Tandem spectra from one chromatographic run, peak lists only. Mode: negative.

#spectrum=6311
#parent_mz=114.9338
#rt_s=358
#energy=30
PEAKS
97.9312:15
99.9256:39
114.9338:1000
//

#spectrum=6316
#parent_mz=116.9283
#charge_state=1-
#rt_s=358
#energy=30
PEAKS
99.9255:16
116.9283:1000
//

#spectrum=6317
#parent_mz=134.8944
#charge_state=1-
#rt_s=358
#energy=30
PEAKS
134.8661:21
134.8943:1000
134.9153:5
134.9212:7
//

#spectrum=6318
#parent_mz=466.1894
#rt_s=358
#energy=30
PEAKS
96.9599:833
100.9334:91
116.9283:268
196.0380:98
269.2481:1000
386.1794:24
404.1885:68
//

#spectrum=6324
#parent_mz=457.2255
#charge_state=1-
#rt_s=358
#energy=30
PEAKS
100.9334:1000
116.9282:26
154.9438:26
160.8419:44
172.9543:83
//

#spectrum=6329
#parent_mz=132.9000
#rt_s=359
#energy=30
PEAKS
100.9334:210
115.9204:1000
116.9203:29
132.9000:650
//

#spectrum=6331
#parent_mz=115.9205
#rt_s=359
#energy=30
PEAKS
99.9256:36
115.9204:1000
//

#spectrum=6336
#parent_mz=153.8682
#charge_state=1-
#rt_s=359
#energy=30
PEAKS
153.8352:6
153.8425:5
153.8682:1000
153.9013:7
//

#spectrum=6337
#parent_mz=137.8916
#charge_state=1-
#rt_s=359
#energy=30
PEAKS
99.9257:8
137.8914:1000
//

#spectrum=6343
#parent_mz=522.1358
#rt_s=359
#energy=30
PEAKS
57.9448:129
58.0446:43
58.0562:53
78.9589:37
116.9282:21
127.8701:231
129.8667:113
140.0114:89
152.9959:63
157.8807:102
159.8779:49
411.1331:1000
411.2042:37
412.1344:72
413.1306:574
461.3384:62
484.1614:92
486.1604:66
//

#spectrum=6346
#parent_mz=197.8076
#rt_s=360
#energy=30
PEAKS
160.8418:240
162.8388:618
197.8076:1000
//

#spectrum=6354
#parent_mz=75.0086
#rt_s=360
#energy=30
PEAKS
72.9931:17
75.0087:1000
//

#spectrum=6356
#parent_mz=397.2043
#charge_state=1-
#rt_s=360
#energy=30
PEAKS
84.9386:52
99.9257:27
100.9334:87
116.9283:345
335.2061:40
353.2157:117
361.1465:18
379.1494:11
379.1943:20
397.2046:1000
//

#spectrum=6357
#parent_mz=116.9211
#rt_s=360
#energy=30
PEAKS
99.9256:1000
//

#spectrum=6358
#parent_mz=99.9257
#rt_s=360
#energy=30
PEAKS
73.9207:5
83.9309:26
92.0269:6
99.9256:1000
//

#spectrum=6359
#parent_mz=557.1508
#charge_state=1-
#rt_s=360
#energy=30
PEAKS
116.9285:27
128.0351:30
160.8420:20
164.0713:42
184.8643:21
200.8586:1000
201.8585:26
270.2523:21
539.4470:25
//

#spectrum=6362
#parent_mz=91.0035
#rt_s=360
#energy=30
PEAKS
44.9981:1000
//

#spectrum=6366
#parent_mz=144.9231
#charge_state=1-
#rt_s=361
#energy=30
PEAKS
100.9334:1000
101.9336:21
//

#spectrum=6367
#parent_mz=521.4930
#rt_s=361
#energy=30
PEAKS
57.9447:40
125.8728:23
127.8701:84
129.8668:24
140.0114:8
152.9963:10
157.8802:34
159.8778:9
170.8884:11
409.1359:16
410.1389:97
411.1331:257
412.1360:195
412.2076:8
413.1305:120
461.3359:8
483.1686:12
484.1608:17
485.1606:19
486.1583:15
521.4926:1000
//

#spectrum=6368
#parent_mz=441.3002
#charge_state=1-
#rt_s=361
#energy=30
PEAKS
75.0086:13
99.9259:8
100.9336:23
116.9276:8
155.9521:20
164.0713:22
349.1471:14
351.1613:58
352.1629:8
352.3300:12
353.1770:159
354.1836:8
370.3423:9
387.3446:9
441.3000:1000
//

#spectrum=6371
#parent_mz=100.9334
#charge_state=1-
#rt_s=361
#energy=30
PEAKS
99.9258:9
100.9334:1000
//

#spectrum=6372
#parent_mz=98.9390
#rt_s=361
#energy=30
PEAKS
97.9312:13
98.9389:1000
98.9652:6
//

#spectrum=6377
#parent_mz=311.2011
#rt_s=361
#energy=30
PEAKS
149.0969:184
311.2006:1000
//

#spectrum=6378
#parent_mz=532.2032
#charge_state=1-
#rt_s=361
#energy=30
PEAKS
56.9334:22
80.9648:27
99.0080:22
99.9257:311
100.9334:253
113.0241:40
116.9282:166
132.9053:158
155.9513:32
170.9206:95
172.9365:92
172.9546:53
206.9424:261
255.2329:48
281.2469:66
307.2635:27
366.1719:36
380.1880:183
381.1948:73
396.1676:33
406.2049:29
407.1188:22
407.1756:1000
408.1788:75
422.1838:112
424.1614:119
425.1817:58
452.1887:33
465.3021:148
466.1695:47
486.1960:34
496.1803:66
532.2070:152
//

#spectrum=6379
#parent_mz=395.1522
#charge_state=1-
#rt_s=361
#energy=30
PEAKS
84.9387:206
85.9387:101
99.9256:262
100.9256:101
100.9335:371
101.9336:212
114.9344:60
116.9283:1000
117.9284:471
152.9953:64
316.1461:44
325.0677:105
334.1553:186
352.1654:94
353.2188:42
360.1318:76
378.1453:79
385.0817:36
395.1512:124
//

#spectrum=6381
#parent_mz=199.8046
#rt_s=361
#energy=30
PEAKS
162.8387:454
164.8357:413
199.8045:1000
//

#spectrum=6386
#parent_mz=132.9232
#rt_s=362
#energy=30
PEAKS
100.9334:219
115.9204:1000
116.9203:31
132.9228:423
//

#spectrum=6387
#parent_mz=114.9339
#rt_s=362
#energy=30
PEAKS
97.9309:17
99.9256:45
114.9338:1000
//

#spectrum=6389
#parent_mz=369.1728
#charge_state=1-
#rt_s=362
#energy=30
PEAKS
55.9451:9
63.0317:9
84.9385:79
99.9255:34
100.9335:107
102.0161:9
104.9559:9
116.9283:408
254.2500:11
270.2992:10
297.1878:13
307.1724:63
311.2000:11
325.1837:176
351.1608:39
351.2641:21
369.1729:1000
//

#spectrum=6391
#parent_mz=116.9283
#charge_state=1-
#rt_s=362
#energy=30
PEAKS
99.9256:15
116.9283:1000
//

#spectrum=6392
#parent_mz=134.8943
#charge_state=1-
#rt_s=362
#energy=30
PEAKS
134.8662:16
134.8943:1000
134.9215:7
//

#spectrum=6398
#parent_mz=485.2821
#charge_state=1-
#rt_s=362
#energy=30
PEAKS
53.9177:7
53.9212:40
100.9336:18
116.9282:21
412.1365:31
413.1318:6
485.2811:1000
//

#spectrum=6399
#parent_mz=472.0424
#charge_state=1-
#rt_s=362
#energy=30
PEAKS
160.8418:1000
400.0895:61
436.0655:639
437.0698:31
//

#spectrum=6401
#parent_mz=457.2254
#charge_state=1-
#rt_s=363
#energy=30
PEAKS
100.9334:1000
115.9204:28
116.9283:40
154.9438:34
160.8418:99
162.8388:115
172.9544:98
//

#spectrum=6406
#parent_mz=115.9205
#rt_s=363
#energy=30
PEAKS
99.9256:39
115.9204:1000
//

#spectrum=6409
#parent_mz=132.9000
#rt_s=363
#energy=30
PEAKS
100.9334:226
115.9204:1000
116.9207:30
132.9000:619
//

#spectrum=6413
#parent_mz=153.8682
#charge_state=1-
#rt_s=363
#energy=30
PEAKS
153.8684:1000
//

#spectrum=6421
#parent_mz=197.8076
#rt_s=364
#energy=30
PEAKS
160.8418:249
162.8387:639
197.8075:1000
//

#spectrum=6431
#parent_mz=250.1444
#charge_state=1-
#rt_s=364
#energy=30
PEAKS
250.0754:5
250.1441:1000
250.2126:6
//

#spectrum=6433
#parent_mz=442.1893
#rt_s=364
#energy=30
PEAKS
100.9335:42
107.0500:74
163.0397:56
180.0662:1000
278.2471:23
290.2487:44
292.2630:25
336.2531:29
368.1884:26
398.3054:353
//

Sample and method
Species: Mus musculus
Acquired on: Thermo Orbitrap Exploris 120
Dose: 12 mg/kg
Time: 8 weeks
Strain: C57BL/6J
Treatment: sodium fluoride (gavage)
Extract: 80% methanol-water
Material: ileal contents
Data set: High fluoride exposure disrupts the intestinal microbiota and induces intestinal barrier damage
